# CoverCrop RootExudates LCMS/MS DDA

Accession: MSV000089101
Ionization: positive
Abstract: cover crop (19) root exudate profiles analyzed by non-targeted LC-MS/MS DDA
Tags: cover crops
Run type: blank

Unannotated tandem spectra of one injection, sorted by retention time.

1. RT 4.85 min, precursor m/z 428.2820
(107.0934) 8
(110.0721) 14
(112.1104) 20
(114.0917) 100
(135.0916) 10
(166.1291) 23
(184.1368) 11
(227.1726) 11
(228.1576) 24
(228.1718) 44
(229.1624) 12
(245.1832) 19
(279.2067) 11
(284.1037) 10
(331.2110) 8
(363.7449) 12
(411.2348) 10
(428.2847) 28

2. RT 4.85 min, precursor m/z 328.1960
(83.0914) 13
(91.0567) 10
(109.0723) 6
(112.1094) 100
(112.1156) 91
(113.1150) 9
(122.1112) 9
(139.0756) 8
(139.1147) 7
(167.1282) 10
(171.0943) 7
(184.1691) 18
(184.1835) 9
(196.1351) 7
(202.1607) 6
(220.1593) 10
(221.1264) 6
(328.1934) 10

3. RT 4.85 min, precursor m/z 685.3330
(112.1164) 2
(120.0735) 3
(120.0825) 20
(120.0898) 9
(146.0616) 18
(222.1486) 8
(222.1619) 3
(240.1595) 13
(247.1144) 4
(265.1193) 100
(266.1234) 8
(385.2169) 4
(446.2019) 3
(486.2689) 11
(504.2715) 41
(505.2672) 6
(505.2856) 5
(685.3235) 3

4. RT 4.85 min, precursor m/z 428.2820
(97.0667) 16
(114.0907) 100
(114.0971) 29
(118.0719) 15
(141.0581) 20
(147.0611) 15
(175.1280) 19
(225.1501) 16
(226.1468) 15
(228.1556) 30
(228.1662) 40
(229.1378) 17
(280.1812) 15
(281.1524) 20
(301.2013) 18
(366.2043) 17
(368.1793) 21
(428.2865) 32

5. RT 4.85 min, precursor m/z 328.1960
(81.0736) 4
(83.0848) 6
(83.0914) 3
(112.1115) 100
(112.1199) 19
(113.1114) 4
(113.1188) 4
(124.1177) 5
(142.1227) 8
(157.0928) 4
(174.0965) 3
(175.1538) 3
(184.1701) 16
(184.1854) 3
(186.1026) 4
(235.1125) 3
(240.1534) 4
(281.1866) 3

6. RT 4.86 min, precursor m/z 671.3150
(120.0803) 49
(146.0605) 19
(151.1199) 5
(222.1477) 9
(233.0918) 6
(240.1612) 48
(251.1019) 100
(472.2353) 11
(472.2593) 13
(473.2525) 8
(490.2494) 30
(490.2721) 10
(491.2537) 9
(558.9386) 8
(640.8323) 6
(650.1317) 5
(658.2585) 6
(671.3123) 8

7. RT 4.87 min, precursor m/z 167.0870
(67.0442) 26
(77.0458) 19
(79.0517) 15
(80.0533) 100
(81.0560) 15
(82.0551) 69
(82.0632) 21
(83.0650) 29
(84.9616) 32
(91.0596) 40
(94.0640) 28
(94.0692) 61
(95.0659) 25
(105.0694) 23
(122.0942) 18
(127.0553) 71
(139.0501) 15
(152.0644) 21

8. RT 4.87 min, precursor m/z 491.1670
(99.0603) 77
(134.1107) 51
(136.1154) 56
(138.0731) 59
(207.1447) 51
(208.1419) 97
(215.1172) 62
(264.0861) 49
(278.2102) 69
(302.2478) 100
(304.2417) 60
(314.1878) 53
(336.2275) 51
(376.1895) 85
(396.2234) 70
(432.3044) 63
(474.2109) 63
(474.2834) 61

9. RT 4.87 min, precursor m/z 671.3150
(120.0774) 10
(120.0852) 21
(146.0616) 10
(222.1590) 8
(240.1602) 41
(251.1045) 100
(334.2589) 8
(341.2166) 10
(413.1910) 9
(416.2363) 14
(464.8847) 13
(472.2610) 9
(490.2510) 30
(513.2071) 9
(532.2433) 10
(554.2030) 10
(579.1265) 8
(653.8522) 10

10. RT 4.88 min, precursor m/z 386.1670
(112.1124) 31
(115.0790) 7
(121.0999) 9
(123.1177) 15
(130.0673) 29
(132.0825) 12
(141.1324) 7
(146.0614) 17
(158.0890) 6
(159.0943) 100
(163.1503) 8
(170.0608) 12
(187.0885) 9
(201.1000) 13
(243.1514) 6
(286.1333) 7
(305.1577) 16
(320.1817) 12

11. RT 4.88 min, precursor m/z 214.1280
(86.0490) 1
(115.0613) 3
(133.0776) 1
(143.0882) 3
(157.0605) 2
(157.0993) 2
(159.0835) 1
(170.0929) 3
(170.1009) 4
(184.1155) 10
(185.1182) 3
(186.1277) 2
(198.1299) 15
(199.0926) 2
(199.1362) 100
(200.1274) 2
(200.1334) 6
(200.1438) 8

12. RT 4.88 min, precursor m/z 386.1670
(112.1137) 40
(121.1028) 11
(123.1189) 18
(130.0654) 22
(132.0795) 13
(141.1288) 12
(146.0575) 13
(146.0649) 11
(159.0803) 16
(159.0924) 100
(160.1003) 13
(170.0618) 17
(187.0872) 19
(201.0919) 9
(201.1050) 30
(218.1499) 10
(243.1507) 14
(304.1533) 10

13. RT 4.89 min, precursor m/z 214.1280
(69.0722) 2
(79.0597) 2
(91.0563) 3
(105.0772) 2
(131.0875) 5
(143.0885) 2
(146.0780) 3
(170.0947) 7
(171.1008) 2
(171.1156) 5
(184.1121) 8
(185.1177) 6
(185.1257) 2
(186.1216) 2
(186.1356) 3
(198.1275) 13
(199.1364) 100
(200.1461) 4

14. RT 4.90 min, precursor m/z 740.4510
(87.0436) 5
(89.0608) 37
(131.0680) 7
(133.0870) 100
(134.0866) 6
(175.0937) 7
(177.1141) 58
(178.1180) 4
(219.1257) 5
(221.1390) 13
(265.1626) 11
(309.1893) 7
(397.2623) 5
(485.1337) 4
(503.3163) 6
(679.4146) 7
(723.4410) 57
(724.4423) 22

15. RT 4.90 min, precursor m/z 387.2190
(83.0862) 78
(109.1006) 100
(112.1166) 63
(114.0915) 62
(123.1155) 99
(133.1118) 87
(147.1224) 63
(173.1493) 76
(199.0874) 62
(200.1504) 79
(288.1182) 100
(290.1933) 86
(305.1637) 69
(306.1466) 74
(306.1705) 63
(306.2029) 62
(347.1587) 89
(370.2248) 75

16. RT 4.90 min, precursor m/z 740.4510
(89.0596) 39
(131.0706) 5
(133.0859) 100
(134.0913) 7
(175.0939) 7
(177.1135) 65
(221.1426) 12
(265.1606) 9
(267.1825) 4
(309.1992) 9
(353.2188) 9
(371.2318) 5
(397.2374) 4
(441.2733) 4
(679.4160) 7
(723.4288) 60
(723.4541) 40
(724.4446) 25

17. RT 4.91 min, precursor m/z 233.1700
(55.0578) 1
(69.0451) 66
(70.0495) 1
(83.0835) 1
(115.0497) 1
(134.0988) 1
(135.0769) 1
(135.0855) 2
(135.1017) 1
(151.1232) 100
(152.1219) 4
(152.1302) 7

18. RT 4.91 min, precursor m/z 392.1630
(110.0915) 25
(112.1117) 100
(118.0697) 36
(122.1017) 27
(123.0835) 59
(135.0833) 47
(173.1338) 31
(195.9933) 35
(207.1683) 26
(212.1463) 33
(223.1521) 28
(246.1789) 26
(255.1429) 25
(273.1010) 45
(305.1705) 36
(351.1771) 29
(374.2478) 38
(375.1927) 38

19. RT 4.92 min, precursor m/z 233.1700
(69.0450) 68
(70.0474) 1
(83.0826) 1
(83.0903) 2
(91.0524) 1
(106.0680) 2
(134.0988) 5
(145.0689) 1
(151.1234) 100
(152.1275) 5
(159.0869) 1

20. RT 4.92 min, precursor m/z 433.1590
(109.1031) 39
(112.1114) 63
(121.0880) 33
(194.1178) 100
(199.1545) 50
(212.1356) 38
(293.0504) 88
(320.1735) 36
(351.1784) 39
(374.2550) 48
(389.1211) 32
(393.1497) 32
(393.1865) 51
(405.7411) 48
(406.1678) 49
(415.2220) 42
(415.2731) 55
(416.2149) 53

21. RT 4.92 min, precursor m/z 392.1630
(109.1019) 75
(112.0774) 65
(112.1121) 87
(124.1108) 61
(133.1047) 68
(147.0992) 81
(235.1375) 73
(244.1156) 58
(260.1059) 89
(265.1136) 70
(273.1006) 79
(277.1644) 62
(305.1774) 100
(311.1098) 71
(321.1311) 55
(322.2234) 62
(349.1684) 87
(375.2501) 83

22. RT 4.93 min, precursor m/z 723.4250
(87.0469) 5
(89.0610) 24
(104.1040) 4
(131.0697) 10
(133.0869) 100
(177.1119) 28
(178.1131) 4
(215.1479) 5
(221.1432) 8
(365.1970) 8
(372.1002) 4
(461.1718) 5
(506.0884) 3
(574.2177) 5
(643.3472) 5
(644.2975) 5
(671.4276) 4
(723.4324) 12

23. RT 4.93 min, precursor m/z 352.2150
(81.0681) 36
(83.0865) 36
(100.1132) 33
(110.0573) 29
(112.1116) 81
(112.1163) 34
(121.1026) 32
(122.0618) 70
(123.0791) 92
(139.0811) 51
(177.0922) 28
(191.1071) 32
(209.1225) 47
(236.1837) 28
(252.1643) 44
(270.9713) 28
(316.2324) 56
(335.2408) 100

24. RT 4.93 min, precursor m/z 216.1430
(94.0676) 3
(105.0405) 3
(116.0617) 3
(131.0826) 3
(133.0641) 3
(134.0978) 100
(135.0970) 3
(135.1034) 3
(144.0888) 3
(147.1050) 4
(158.1003) 3
(160.0808) 3
(160.1076) 5
(160.1212) 3
(187.1308) 3
(190.1278) 4
(200.1477) 3
(201.1539) 3

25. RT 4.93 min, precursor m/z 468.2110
(86.0974) 3
(104.1069) 26
(104.1138) 6
(112.1109) 1
(112.1187) 1
(114.0929) 4
(125.0014) 3
(184.0735) 100
(185.0773) 2
(258.1080) 1
(267.1672) 3
(268.2136) 2
(285.1696) 1
(450.2230) 3
(450.2548) 2
(450.2769) 1
(451.2147) 1

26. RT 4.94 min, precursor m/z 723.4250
(89.0531) 10
(89.0596) 50
(117.0897) 10
(131.0749) 10
(133.0850) 100
(133.0948) 27
(177.1120) 55
(207.1178) 9
(221.1403) 11
(417.1740) 11
(445.2134) 13
(468.3170) 11
(547.2437) 13
(566.1064) 15
(588.1764) 13
(657.1841) 10
(661.3672) 10
(706.3535) 10

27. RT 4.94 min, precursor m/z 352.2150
(81.0783) 39
(97.0713) 45
(99.0808) 36
(99.0911) 69
(112.1151) 88
(122.0620) 37
(123.0782) 38
(123.0854) 45
(135.0927) 36
(137.0677) 48
(209.1173) 52
(217.1230) 42
(252.1416) 43
(252.1646) 79
(261.2376) 40
(324.1259) 44
(334.2369) 100
(334.2644) 49

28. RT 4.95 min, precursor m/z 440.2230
(69.0697) 17
(73.0272) 18
(73.0335) 9
(85.0295) 100
(97.0287) 58
(97.0355) 20
(109.0281) 17
(111.1202) 11
(112.1089) 9
(115.0382) 46
(115.0446) 30
(127.0399) 83
(133.0497) 60
(135.0777) 9
(145.0489) 85
(163.0611) 14
(241.0746) 14
(440.2267) 24

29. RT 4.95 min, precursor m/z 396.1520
(105.0352) 100
(106.0346) 13
(112.0939) 19
(112.1174) 52
(130.0638) 18
(130.0711) 27
(135.0889) 17
(138.0930) 15
(146.0589) 15
(174.0948) 12
(175.1268) 20
(201.0952) 20
(208.1402) 13
(251.1327) 22
(254.1513) 17
(263.1156) 19
(305.1535) 13
(324.7342) 13

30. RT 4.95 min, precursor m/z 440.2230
(69.0673) 10
(69.0724) 13
(73.0311) 18
(85.0300) 77
(95.0880) 10
(97.0288) 96
(109.0319) 14
(111.1165) 29
(111.1240) 11
(112.1139) 18
(115.0408) 87
(127.0350) 35
(127.0417) 69
(133.0504) 58
(145.0500) 100
(163.0612) 38
(245.1847) 11
(297.2591) 19

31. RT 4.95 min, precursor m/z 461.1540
(99.0294) 51
(111.0502) 57
(112.1130) 75
(211.0993) 56
(222.1559) 44
(250.1683) 64
(282.1126) 45
(308.2243) 62
(354.1710) 53
(356.1243) 46
(364.2435) 87
(371.7083) 69
(380.2224) 46
(391.2334) 44
(443.1915) 100
(443.2989) 50
(444.2258) 50
(444.2554) 66

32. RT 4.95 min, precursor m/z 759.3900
(369.1391) 2
(399.1722) 2
(482.2001) 2
(490.9635) 2
(509.7282) 2
(514.3796) 3
(543.7592) 4
(602.7800) 2
(632.3169) 2
(639.1504) 2
(657.9800) 2
(667.2357) 2
(667.3069) 3
(703.3500) 2
(716.3141) 2
(719.7980) 3
(729.5402) 2
(759.3971) 100

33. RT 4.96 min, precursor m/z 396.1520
(105.0360) 100
(112.1125) 59
(119.0840) 19
(120.0799) 14
(138.0876) 15
(175.1190) 14
(180.0697) 16
(189.0903) 18
(201.0976) 31
(238.1721) 29
(251.1490) 19
(262.1479) 19
(263.1238) 21
(264.1198) 20
(283.1711) 15
(296.1168) 15
(378.2583) 18
(379.2303) 22

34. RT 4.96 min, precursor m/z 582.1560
(145.0645) 23
(243.0100) 45
(249.0245) 29
(278.0545) 35
(283.0504) 24
(292.0688) 33
(306.0438) 100
(332.0969) 30
(344.0588) 34
(346.0474) 25
(349.1814) 21
(363.0640) 47
(363.0814) 37
(395.0969) 28
(432.7268) 22
(435.1313) 21
(436.1483) 24
(539.2401) 22

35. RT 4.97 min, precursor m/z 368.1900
(112.1126) 100
(120.0866) 22
(134.0999) 24
(135.0848) 26
(156.1331) 32
(174.0547) 19
(189.0811) 19
(210.1740) 21
(222.1845) 21
(260.1318) 26
(268.1325) 80
(268.1440) 55
(269.1370) 19
(286.1073) 36
(286.1465) 100
(293.1609) 20
(311.1606) 26
(350.2594) 23

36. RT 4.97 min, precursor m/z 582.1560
(97.0379) 36
(111.0783) 26
(145.0646) 25
(243.0068) 32
(243.0223) 32
(249.0253) 26
(259.0739) 74
(260.0332) 23
(278.0459) 73
(288.0381) 50
(289.0542) 29
(292.0782) 26
(363.0659) 100
(384.0876) 26
(395.0935) 51
(502.2982) 27
(539.2846) 27
(565.2921) 33

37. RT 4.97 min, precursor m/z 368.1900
(109.0708) 19
(112.1123) 100
(133.0991) 13
(148.0694) 13
(166.1295) 29
(224.1721) 21
(268.1303) 19
(268.1397) 37
(286.1026) 32
(286.1159) 24
(286.1434) 44
(287.1588) 17
(288.2072) 21
(308.2353) 28
(311.1795) 14
(322.2100) 13
(323.2460) 14
(350.2328) 14

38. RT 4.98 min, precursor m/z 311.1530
(81.0724) 22
(112.1124) 100
(112.1197) 23
(125.0793) 40
(126.1281) 39
(135.0875) 21
(137.0988) 22
(140.0861) 23
(173.0965) 27
(173.1193) 23
(175.1152) 23
(182.1358) 25
(216.1453) 21
(229.1415) 36
(252.1285) 22
(293.1755) 22
(294.1435) 26
(311.1571) 28

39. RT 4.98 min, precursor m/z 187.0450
(91.0519) 13
(91.0572) 10
(115.0543) 100
(116.0630) 30
(117.0713) 7
(127.0541) 13
(129.0677) 8
(129.0777) 6
(131.0489) 23
(131.0896) 13
(141.0710) 22
(142.0784) 6
(144.0586) 75
(145.0606) 16
(145.0680) 12
(159.0468) 18
(159.0797) 6
(173.0593) 10

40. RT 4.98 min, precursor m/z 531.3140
(89.0591) 65
(99.0788) 32
(99.0864) 11
(112.1099) 10
(113.0946) 10
(133.0862) 100
(133.0957) 18
(143.1088) 14
(177.1116) 31
(184.0708) 10
(235.1304) 12
(239.1592) 14
(283.1762) 9
(297.1735) 9
(387.2613) 10
(432.1696) 12
(494.2416) 15
(514.3023) 13

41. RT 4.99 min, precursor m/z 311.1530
(112.1089) 27
(112.1166) 100
(126.1275) 25
(126.1340) 32
(137.1030) 19
(137.1388) 19
(180.0934) 27
(211.1303) 20
(226.1822) 22
(229.1357) 30
(230.0831) 29
(231.1372) 21
(239.1332) 19
(251.1181) 24
(251.1350) 22
(253.1405) 26
(293.1464) 22
(293.1748) 28

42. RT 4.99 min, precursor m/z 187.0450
(91.0532) 16
(115.0553) 100
(116.0560) 15
(116.0631) 23
(117.0723) 11
(127.0504) 9
(128.0622) 13
(129.0671) 8
(131.0476) 18
(131.0558) 14
(131.0881) 21
(141.0686) 21
(141.0782) 9
(144.0572) 58
(145.0576) 8
(145.0657) 29
(159.0460) 12
(173.0692) 17

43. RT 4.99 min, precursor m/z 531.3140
(87.0496) 11
(89.0609) 56
(99.0819) 10
(124.0790) 9
(133.0893) 100
(143.1089) 9
(149.1006) 8
(177.1090) 19
(177.1203) 11
(239.1483) 10
(265.0864) 9
(283.1687) 8
(345.1490) 8
(428.2783) 13
(457.2394) 9
(465.3395) 10
(514.3422) 13
(531.3176) 40

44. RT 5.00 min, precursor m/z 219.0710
(91.0562) 28
(105.0692) 28
(105.0776) 35
(107.0445) 35
(107.0515) 100
(115.0534) 48
(117.0696) 44
(129.0747) 45
(131.0500) 54
(141.0727) 44
(144.0559) 39
(145.0663) 68
(145.1014) 26
(145.1075) 28
(158.0688) 40
(158.0762) 64
(159.0820) 51
(173.1029) 26

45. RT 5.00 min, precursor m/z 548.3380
(89.0587) 76
(99.0891) 26
(112.1163) 24
(133.0872) 100
(138.0632) 26
(143.1030) 27
(177.1085) 35
(177.1200) 26
(187.1365) 35
(269.1585) 20
(283.1351) 47
(317.1024) 26
(330.1566) 20
(339.1836) 31
(370.1320) 27
(435.3340) 20
(490.2681) 18
(531.3474) 54

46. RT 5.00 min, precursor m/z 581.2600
(83.0884) 56
(193.1160) 40
(279.1137) 37
(362.2160) 100
(369.2143) 28
(389.1638) 35
(410.2848) 38
(413.1707) 37
(429.3108) 33
(437.1994) 44
(450.0798) 29
(453.3441) 41
(457.1189) 28
(483.3059) 37
(538.2803) 42
(540.2328) 35
(563.2784) 27
(564.3378) 31

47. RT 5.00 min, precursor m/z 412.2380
(98.0780) 34
(109.0702) 35
(112.1106) 100
(114.0930) 49
(118.0894) 38
(152.1133) 60
(165.0972) 32
(228.1019) 38
(250.1181) 38
(292.2330) 41
(300.2101) 30
(351.2736) 68
(352.1774) 39
(371.1633) 34
(394.2595) 31
(394.2887) 31
(395.2571) 40
(412.2395) 61

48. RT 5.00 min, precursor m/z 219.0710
(105.0746) 14
(107.0509) 100
(115.0577) 25
(117.0693) 12
(127.0549) 20
(127.0651) 10
(129.0693) 17
(130.0775) 23
(131.0461) 13
(131.0562) 15
(133.0671) 16
(144.0556) 15
(145.0653) 25
(145.0749) 12
(145.1037) 23
(155.0865) 18
(158.0763) 87
(159.0773) 12

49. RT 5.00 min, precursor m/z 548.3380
(89.0611) 77
(112.1185) 25
(133.0883) 92
(142.0944) 33
(143.1121) 22
(177.1124) 29
(257.1235) 29
(328.1263) 23
(335.2302) 29
(385.2187) 24
(451.2839) 25
(478.2616) 22
(509.2351) 23
(530.3051) 22
(531.2769) 38
(531.2920) 40
(539.7169) 22
(548.3315) 100

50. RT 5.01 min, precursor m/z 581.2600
(153.0647) 90
(185.1271) 77
(187.0795) 75
(193.1478) 90
(285.1605) 70
(353.6827) 100
(354.1594) 85
(376.1983) 90
(423.2021) 77
(434.2646) 74
(455.2040) 97
(469.2511) 75
(474.2151) 98
(503.3246) 80
(523.2800) 76
(549.0170) 75
(564.3307) 85
(575.2894) 82

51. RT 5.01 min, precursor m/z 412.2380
(93.0684) 31
(102.0601) 32
(109.0723) 41
(112.1114) 100
(112.1195) 61
(114.0938) 37
(114.0999) 35
(139.0449) 49
(153.0972) 29
(222.1557) 32
(228.1637) 38
(292.2297) 98
(330.1454) 32
(351.2610) 38
(351.2741) 49
(370.1296) 32
(394.2532) 48
(395.1939) 33

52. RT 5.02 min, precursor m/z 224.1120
(97.9652) 1
(97.9718) 2
(120.0872) 1
(182.1011) 1
(194.1087) 1
(208.1128) 64
(209.1202) 100
(210.1204) 7
(210.1315) 3

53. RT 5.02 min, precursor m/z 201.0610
(115.0537) 51
(127.0582) 48
(128.0633) 23
(129.0710) 46
(129.0766) 24
(130.0815) 25
(131.0486) 39
(144.0615) 34
(145.0655) 33
(153.0711) 45
(157.0641) 52
(157.0730) 23
(158.0707) 100
(159.0803) 28
(160.0520) 65
(165.0688) 27
(173.0608) 29
(173.0972) 23

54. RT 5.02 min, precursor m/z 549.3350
(90.0674) 11
(111.1247) 11
(133.0844) 24
(134.0905) 15
(162.0981) 9
(177.1207) 12
(188.0993) 12
(208.1662) 13
(263.1551) 10
(281.0799) 9
(343.2065) 11
(363.1408) 9
(435.3286) 34
(490.2220) 10
(531.2797) 12
(531.3335) 12
(532.3050) 10
(549.3304) 100

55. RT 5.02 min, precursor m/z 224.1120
(97.9659) 2
(100.9343) 3
(107.0877) 2
(124.1143) 2
(125.1050) 2
(145.1077) 2
(168.0684) 2
(169.0825) 2
(180.0800) 2
(181.0857) 3
(195.0998) 3
(195.1124) 3
(208.1131) 86
(208.1641) 2
(209.1189) 100
(209.1278) 47
(210.1219) 9
(210.1314) 9

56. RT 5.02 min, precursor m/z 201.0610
(115.0554) 55
(117.0720) 24
(127.0543) 28
(128.0634) 27
(129.0676) 27
(129.0747) 25
(130.0781) 25
(131.0503) 28
(144.0539) 24
(145.0660) 38
(153.0707) 45
(157.0653) 41
(158.0727) 100
(160.0525) 41
(161.0575) 21
(165.0732) 37
(173.0580) 18
(186.0679) 45

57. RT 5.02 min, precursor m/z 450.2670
(112.1130) 44
(134.0450) 41
(164.1078) 33
(181.0920) 36
(226.0926) 28
(228.1132) 32
(242.1672) 37
(261.1577) 39
(277.2131) 44
(322.6708) 33
(349.2028) 100
(363.1863) 47
(369.1646) 47
(389.2294) 46
(393.1959) 33
(404.2086) 38
(414.2717) 28
(433.3107) 29

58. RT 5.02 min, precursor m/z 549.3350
(133.0907) 84
(134.0881) 33
(156.0798) 33
(194.0961) 37
(195.1273) 35
(224.1695) 62
(351.7649) 35
(361.2484) 38
(378.2574) 100
(378.2752) 49
(389.2552) 44
(421.6788) 35
(435.3297) 52
(471.2259) 46
(478.2949) 49
(532.2418) 57
(532.2663) 68
(532.3564) 46

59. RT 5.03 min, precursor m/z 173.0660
(91.0561) 9
(105.0728) 9
(115.0541) 37
(115.0605) 8
(116.0585) 7
(117.0697) 13
(127.0509) 9
(127.0585) 22
(128.0624) 26
(129.0716) 41
(130.0786) 33
(144.0557) 9
(145.0668) 8
(145.0999) 7
(155.0874) 12
(157.0634) 38
(157.0749) 8
(158.0737) 100

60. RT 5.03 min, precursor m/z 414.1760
(100.0778) 35
(100.1174) 54
(112.0755) 30
(112.1115) 100
(114.0938) 61
(125.0708) 62
(183.1494) 41
(188.9999) 35
(209.1655) 33
(222.1342) 34
(245.1611) 35
(296.1866) 31
(299.1495) 41
(314.1754) 31
(316.1587) 37
(396.2664) 56
(396.2809) 32
(397.2384) 30
